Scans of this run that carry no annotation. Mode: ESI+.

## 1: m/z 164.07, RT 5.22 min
[57.0336,4]
[58.9952,3]
[73.0525,3]
[76.0218,3]
[79.0545,3]
[92.0262,5]
[100.0240,55]
[100.0754,100]
[108.0474,2]
[115.8768,2]
[118.0348,31]
[120.0440,3]
[123.0405,5]
[146.0369,5]

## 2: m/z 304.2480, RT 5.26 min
[53.0024,7]
[55.0547,15]
[60.0809,5]
[69.0700,74]
[83.0858,4]
[85.0286,49]
[111.1164,100]
[145.0493,4]
[199.1689,14]
[227.1268,3]
[245.1374,3]

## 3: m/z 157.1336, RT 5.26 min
[56.0497,2]
[58.0655,7]
[70.0650,45]
[72.0806,8]
[88.0753,6]
[96.0808,24]
[111.0919,5]
[113.1068,100]
[114.0910,14]
[157.1334,9]

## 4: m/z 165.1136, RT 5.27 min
[66.0340,37]
[83.0599,8]
[107.0604,100]
[124.0867,57]
[148.0867,60]
[165.1131,30]

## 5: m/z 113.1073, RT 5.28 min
[53.0389,5]
[56.0497,3]
[58.0655,11]
[70.0650,100]
[72.0804,6]
[79.0544,2]
[81.0571,3]
[95.0603,9]
[96.0809,50]
[113.1068,27]

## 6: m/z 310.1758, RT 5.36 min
[56.0498,4]
[83.0601,7]
[84.0445,70]
[85.0281,3]
[91.0544,41]
[101.0704,3]
[129.0654,13]
[130.0502,100]
[136.0755,13]
[147.0768,11]
[219.1121,3]
[247.1074,5]
[248.0908,7]
[265.1158,13]

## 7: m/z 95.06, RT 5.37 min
[53.9978,100]
[54.0343,62]
[95.0601,17]

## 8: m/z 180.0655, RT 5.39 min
[51.0235,4]
[53.0390,23]
[56.9652,10]
[95.0498,5]
[105.0334,100]

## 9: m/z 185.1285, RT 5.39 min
[69.0336,7]
[70.0651,15]
[72.0805,2]
[97.0757,3]
[98.0602,56]
[100.0755,6]
[125.1077,20]
[126.0917,100]
[141.1387,2]
[143.1186,11]
[185.1291,24]

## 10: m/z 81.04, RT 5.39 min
[53.9978,33]
[54.0343,100]

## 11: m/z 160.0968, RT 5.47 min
[55.0546,4]
[56.0497,5]
[57.0700,6]
[69.0340,4]
[70.0649,14]
[72.0810,23]
[86.0604,22]
[98.0600,38]
[98.0960,23]
[100.0753,100]
[101.0598,4]
[124.0762,4]
[142.0865,30]
[160.0962,25]

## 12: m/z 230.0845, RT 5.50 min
[79.0544,2]
[94.0649,4]
[98.0601,12]
[106.0651,13]
[120.0812,13]
[121.0887,12]
[122.0600,2]
[122.0971,2]
[124.0756,10]
[125.1077,6]
[126.0916,28]
[136.0755,23]
[152.0710,100]
[167.0944,72]
[168.0656,31]
[185.1291,20]
[212.0724,5]
[230.0838,3]

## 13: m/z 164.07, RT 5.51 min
[57.0336,4]
[79.0538,2]
[90.0377,3]
[92.0262,7]
[100.0240,25]
[100.0753,100]
[108.0485,3]
[118.0345,23]
[123.0405,3]
[141.0512,2]
[146.0368,4]

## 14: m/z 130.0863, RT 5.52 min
[56.0497,6]
[57.0336,11]
[57.0700,5]
[58.0650,11]
[84.0446,73]
[84.0809,40]
[85.0285,82]
[112.0757,64]
[130.0865,100]

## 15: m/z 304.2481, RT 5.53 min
[53.0027,6]
[55.0544,16]
[60.0809,5]
[69.0700,70]
[83.0850,3]
[85.0286,52]
[111.1163,100]
[145.0493,3]
[199.1683,13]

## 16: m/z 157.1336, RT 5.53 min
[58.0655,7]
[70.0650,48]
[72.0806,8]
[81.0571,2]
[88.0753,5]
[96.0808,25]
[97.0756,4]
[111.0919,5]
[113.1069,100]
[114.0910,14]
[157.1334,11]

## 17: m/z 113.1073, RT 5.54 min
[53.0389,3]
[56.0497,3]
[58.0655,12]
[68.0491,2]
[70.0649,100]
[80.0498,2]
[81.0571,6]
[95.0602,10]
[96.0808,51]
[113.1068,28]

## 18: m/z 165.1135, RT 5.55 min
[66.0340,33]
[83.0599,8]
[101.0790,2]
[107.0603,100]
[124.0866,54]
[148.0866,63]
[165.1126,25]

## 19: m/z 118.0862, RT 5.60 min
[53.0389,2]
[58.0656,100]
[59.0730,2]
[72.0445,4]
[76.0754,52]
[100.0755,47]
[118.0860,15]

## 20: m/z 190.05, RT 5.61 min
[72.0810,4]
[87.0187,3]
[89.0387,16]
[116.0499,24]
[126.0917,2]
[134.0596,2]
[140.0304,2]
[144.1030,4]
[149.0230,2]
[162.0549,100]
[190.0508,42]

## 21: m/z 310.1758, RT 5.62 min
[56.0498,4]
[83.0600,7]
[84.0445,63]
[85.0286,2]
[91.0544,43]
[101.0715,3]
[129.0656,11]
[130.0502,100]
[136.0755,13]
[147.0770,9]
[247.1079,5]
[248.0909,7]
[265.1201,13]

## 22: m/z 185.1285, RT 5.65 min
[69.0336,6]
[70.0650,15]
[72.0805,5]
[97.0755,3]
[98.0602,57]
[100.0756,5]
[114.0912,4]
[125.1078,16]
[126.0917,100]
[141.1384,4]
[143.1187,9]
[170.0807,3]
[185.1293,24]

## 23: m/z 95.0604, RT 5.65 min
[53.9978,100]
[54.0343,78]
[68.0497,5]
[95.0600,35]

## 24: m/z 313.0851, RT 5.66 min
[84.0444,4]
[96.0443,30]
[98.9840,23]
[112.0218,5]
[112.9588,4]
[121.0117,11]
[122.0499,3]
[130.0502,5]
[132.0551,5]
[140.0161,100]
[149.0058,22]
[166.0321,49]
[182.0270,19]
[184.0446,4]
[201.9924,4]
[208.0439,68]
[271.0732,23]

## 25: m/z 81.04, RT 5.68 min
[53.9978,40]
[54.0343,100]

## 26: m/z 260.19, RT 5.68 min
[57.0336,3]
[60.0809,4]
[71.0855,4]
[85.0287,100]
[181.0734,2]
[201.1131,21]
[260.1869,42]

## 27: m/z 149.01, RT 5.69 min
[52.9675,2]
[59.0493,5]
[62.9293,56]
[73.0650,12]
[100.8625,3]
[106.0526,24]
[121.9654,4]
[125.9976,100]
[134.0475,53]

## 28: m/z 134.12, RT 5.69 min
[56.0498,17]
[56.7577,3]
[59.2733,3]
[63.8648,3]
[72.0806,100]
[74.0601,20]
[74.5253,4]
[81.1833,3]
[99.3220,4]
[107.2972,4]

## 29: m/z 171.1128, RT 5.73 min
[55.0543,7]
[56.0498,7]
[57.0575,9]
[58.0655,2]
[72.0446,13]
[84.0446,26]
[84.0810,10]
[85.0286,6]
[89.0707,5]
[108.0805,7]
[112.0758,8]
[125.1078,100]
[130.0503,16]
[130.0869,21]
[171.1136,83]

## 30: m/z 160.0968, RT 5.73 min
[55.0543,2]
[56.0498,6]
[69.0335,7]
[70.0650,11]
[72.0810,8]
[86.0597,8]
[96.0809,3]
[98.0602,22]
[98.0959,13]
[100.0755,100]
[101.0598,3]
[124.0763,3]
[142.0867,25]
[160.0964,21]

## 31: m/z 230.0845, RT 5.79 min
[53.0389,3]
[76.9942,3]
[79.0544,4]
[98.0601,12]
[106.0650,5]
[113.9675,3]
[120.0814,16]
[121.0886,16]
[124.0762,5]
[126.0916,19]
[136.0754,21]
[137.8541,3]
[143.0910,4]
[152.0708,100]
[167.0943,91]
[168.0654,34]
[172.2078,3]
[185.1291,14]

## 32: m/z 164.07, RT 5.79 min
[57.0336,3]
[92.0262,4]
[100.0241,23]
[100.0755,100]
[118.0348,11]
[137.0030,2]
[146.0368,5]

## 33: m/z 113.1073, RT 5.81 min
[53.0389,6]
[56.0497,3]
[58.0655,8]
[70.0650,100]
[72.0810,2]
[81.0571,6]
[95.0600,5]
[96.0639,7]
[96.0809,53]
[113.1069,28]

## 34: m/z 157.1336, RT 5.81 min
[58.0655,6]
[70.0655,41]
[72.0811,7]
[88.0753,5]
[96.0808,25]
[97.0756,4]
[113.1079,100]
[114.0908,11]
[157.1337,9]

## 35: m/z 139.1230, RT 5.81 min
[55.0546,3]
[56.9651,13]
[68.0496,3]
[70.0651,17]
[81.0571,3]
[81.0695,3]
[93.0444,2]
[96.0808,4]
[97.0757,31]
[98.0961,24]
[109.0763,6]
[110.0838,4]
[111.0921,27]
[121.0394,10]
[122.0971,2]
[123.0923,2]
[124.0998,3]
[139.1232,100]

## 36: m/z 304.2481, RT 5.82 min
[53.0026,5]
[55.0548,13]
[69.0699,83]
[83.0858,3]
[85.0285,17]
[111.1174,100]
[199.1683,13]

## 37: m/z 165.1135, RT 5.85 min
[66.0340,41]
[83.0606,13]
[86.0210,3]
[107.0602,100]
[124.0865,59]
[139.1201,3]
[139.1605,3]
[143.9995,3]
[148.0868,66]
[165.1127,36]

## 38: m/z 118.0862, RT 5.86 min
[55.0546,3]
[58.0655,100]
[59.0493,2]
[72.0444,8]
[72.0804,3]
[74.0964,10]
[76.0759,54]
[86.0596,3]
[91.0551,2]
[100.0754,53]
[101.0597,2]
[105.0334,2]
[111.1175,4]
[114.0656,3]
[118.0858,20]

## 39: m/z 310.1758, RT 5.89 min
[56.0498,5]
[83.0599,5]
[84.0445,69]
[85.0286,5]
[91.0544,46]
[101.0713,3]
[129.0655,14]
[130.0502,100]
[136.0755,12]
[147.0768,10]
[219.1120,2]
[247.1074,6]
[248.0907,7]
[265.1161,15]

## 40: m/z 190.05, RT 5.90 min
[89.0388,17]
[111.9004,4]
[116.0496,24]
[162.0550,100]
[190.0505,43]

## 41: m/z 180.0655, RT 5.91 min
[51.0231,3]
[53.0390,22]
[56.9651,13]
[95.0493,6]
[105.0334,100]

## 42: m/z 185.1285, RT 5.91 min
[69.0334,5]
[70.0649,18]
[72.0810,11]
[97.0765,8]
[98.0600,56]
[100.0754,5]
[114.0911,7]
[125.1076,18]
[126.0915,100]
[141.1383,10]
[143.1184,10]
[170.0801,5]
[185.1289,29]

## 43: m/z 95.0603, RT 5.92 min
[53.9978,100]
[54.0343,88]
[68.0496,5]
[95.0601,43]

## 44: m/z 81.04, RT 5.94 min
[53.9978,39]
[54.0343,100]

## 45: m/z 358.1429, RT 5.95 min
[96.0443,21]
[112.0218,4]
[121.0104,7]
[133.0524,5]
[140.0159,100]
[149.0057,7]
[160.9243,4]
[166.0320,83]
[182.0270,9]
[184.0422,7]
[189.9643,4]
[208.0416,94]
[225.0697,25]
[271.0726,40]
[295.0741,7]
[313.0840,19]

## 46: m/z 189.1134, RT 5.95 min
[62.9819,9]
[64.9274,10]
[66.0340,36]
[107.0605,100]
[148.0767,5]
[148.0870,42]
[189.1129,55]

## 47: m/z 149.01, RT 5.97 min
[59.0494,3]
[62.9294,45]
[64.9274,2]
[73.0650,3]
[73.0839,2]
[106.0526,10]
[121.9667,3]
[122.8401,2]
[125.9977,100]
[134.0477,29]
[144.9814,2]

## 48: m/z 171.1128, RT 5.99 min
[55.0547,4]
[57.0573,9]
[72.0446,17]
[83.0858,2]
[84.0445,22]
[84.0809,11]
[85.0286,3]
[89.0707,7]
[100.1115,2]
[108.0805,7]
[112.0758,4]
[125.1076,100]
[126.0916,2]
[130.0500,11]
[130.0868,9]
[154.0867,2]
[171.1131,71]

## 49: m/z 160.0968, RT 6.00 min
[56.0497,10]
[59.0493,3]
[69.0335,11]
[70.0649,13]
[72.0810,8]
[86.0596,11]
[98.0602,24]
[98.0961,24]
[100.0755,100]
[101.0598,4]
[124.0762,4]
[142.0864,40]
[160.0966,32]

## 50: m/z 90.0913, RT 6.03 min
[55.0547,4]
[56.0497,2]
[70.0649,11]
[72.0805,100]
[90.0913,51]

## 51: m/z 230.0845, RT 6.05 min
[79.0545,3]
[94.0649,4]
[98.0601,3]
[106.0651,14]
[120.0800,15]
[121.0886,15]
[122.0601,4]
[124.0749,9]
[126.0917,7]
[136.0755,23]
[139.0626,3]
[152.0711,100]
[166.0853,3]
[167.0946,84]
[168.0661,30]
[185.1292,8]
[212.0725,3]

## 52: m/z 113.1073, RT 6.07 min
[53.0389,2]
[55.0543,2]
[56.0497,3]
[58.0656,10]
[68.0496,2]
[70.0655,100]
[72.0810,4]
[81.0571,4]
[94.0649,3]
[95.0609,4]
[96.0808,52]
[113.1079,27]

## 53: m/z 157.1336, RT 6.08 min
[58.0655,6]
[70.0650,51]
[72.0810,10]
[88.0761,3]
[96.0809,29]
[97.0756,2]
[113.1069,100]
[114.0911,17]
[157.1330,9]

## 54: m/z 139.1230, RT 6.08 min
[55.0543,3]
[56.9651,10]
[70.0651,18]
[79.0544,2]
[81.0703,3]
[82.0652,3]
[93.0453,2]
[95.0600,2]
[96.0809,4]
[97.0758,32]
[98.0964,20]
[109.0763,8]
[110.0838,3]
[111.0920,29]
[121.0394,9]
[122.0958,3]
[124.0998,2]
[139.1232,100]

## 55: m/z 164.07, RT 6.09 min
[57.0336,3]
[85.1186,3]
[92.0262,5]
[100.0241,19]
[100.0754,100]
[118.0348,13]
[120.0440,3]
[123.0405,3]
[146.0368,5]

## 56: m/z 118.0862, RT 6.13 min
[58.0656,100]
[59.0730,10]
[72.0444,2]
[76.0754,56]
[100.0756,51]
[118.0860,40]

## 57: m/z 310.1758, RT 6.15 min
[56.0499,5]
[83.0601,6]
[84.0445,73]
[85.0286,7]
[91.0544,43]
[101.0704,3]
[102.0547,2]
[129.0656,14]
[130.0502,100]
[136.0756,13]
[147.0768,11]
[181.0429,4]
[247.1072,5]
[248.0902,8]
[265.1201,13]

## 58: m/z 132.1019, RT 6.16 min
[55.0547,5]
[70.0650,52]
[72.0810,31]
[86.0604,5]
[88.0754,100]
[90.0369,23]
[114.0911,29]
[132.1012,10]

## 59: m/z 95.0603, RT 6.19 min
[53.9978,100]
[54.0343,87]
[67.0289,3]
[68.0496,5]
[95.0601,40]

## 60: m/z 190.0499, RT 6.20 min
[66.0340,2]
[89.0387,20]
[116.0497,25]
[125.9735,3]
[134.0595,3]
[162.0547,100]
[190.0510,38]

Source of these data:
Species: Homo sapiens
Acquired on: Q Exactive
Study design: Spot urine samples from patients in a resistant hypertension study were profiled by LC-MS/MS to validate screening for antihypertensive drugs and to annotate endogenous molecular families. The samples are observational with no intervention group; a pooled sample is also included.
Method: pHILIC, Q Exactive, positive mode MS/MS
Material: urine
Extract: chloroform/methanol/water (1:3:1)
Clinical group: resistant hypertension patients
Smoking: ExSmoker
Study: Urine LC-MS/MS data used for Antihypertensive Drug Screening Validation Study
